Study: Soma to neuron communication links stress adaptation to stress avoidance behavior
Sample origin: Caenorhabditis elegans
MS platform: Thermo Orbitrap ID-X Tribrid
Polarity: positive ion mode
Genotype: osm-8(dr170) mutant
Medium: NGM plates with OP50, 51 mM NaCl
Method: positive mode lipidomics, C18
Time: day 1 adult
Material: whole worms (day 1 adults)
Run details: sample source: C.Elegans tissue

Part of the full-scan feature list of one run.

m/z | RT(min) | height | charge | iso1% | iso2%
291.1073 | 0.64 | 1.0e6 | - | - | -
298.0967 | 0.64 | 8.7e5 | - | - | -
300.2015 | 0.64 | 6.9e5 | - | - | -
344.2278 | 0.64 | 6.8e5 | - | - | -
284.1605 | 0.64 | 4.8e5 | - | - | -
818.3591 | 0.64 | 4.2e5 | - | - | -
304.1866 | 0.64 | 4.0e5 | - | - | -
289.0916 | 0.64 | 3.4e5 | - | - | -
279.1954 | 0.64 | 1.8e5 | - | - | -
442.3163 | 0.64 | 1.1e5 | - | - | -
370.2222 | 0.64 | 9.8e4 | - | - | -
399.1548 | 0.67 | 8.4e5 | 1 | 34 | -
461.2577 | 0.67 | 4.5e5 | - | - | -
446.2381 | 0.67 | 3.4e5 | - | - | -
432.2801 | 0.67 | 2.9e5 | - | - | -
476.3064 | 0.67 | 2.0e5 | - | - | -
504.3530 | 0.67 | 2.0e5 | - | - | -
384.2744 | 0.67 | 1.8e5 | - | - | -
499.2862 | 0.67 | 1.5e5 | - | - | -
356.2431 | 0.67 | 1.4e5 | - | - | -
570.4574 | 0.67 | 1.4e5 | - | - | -
599.3686 | 0.69 | 7.5e5 | - | - | -
501.2955 | 0.69 | 5.9e5 | - | - | -
255.2429 | 0.69 | 5.9e5 | - | - | -
350.1806 | 0.69 | 5.2e5 | - | - | -
555.3428 | 0.69 | 4.0e5 | - | - | -
270.2174 | 0.69 | 4.0e5 | - | - | -
256.2018 | 0.69 | 3.7e5 | - | - | -
255.2066 | 0.69 | 3.6e5 | - | - | -
558.3420 | 0.69 | 3.3e5 | 1 | 36 | -
504.2803 | 0.69 | 2.6e5 | - | - | -
273.2172 | 0.69 | 2.2e5 | - | - | -
472.2903 | 0.69 | 2.0e5 | - | - | -
532.3471 | 0.69 | 2.0e5 | - | - | -
374.2900 | 0.69 | 1.7e5 | - | - | -
267.2429 | 0.72 | 9.8e5 | - | - | -
541.3271 | 0.72 | 7.4e5 | 1 | 41 | -
349.1831 | 0.72 | 6.0e5 | - | - | -
314.1961 | 0.72 | 5.3e5 | - | - | -
271.2378 | 0.72 | 5.2e5 | - | - | -
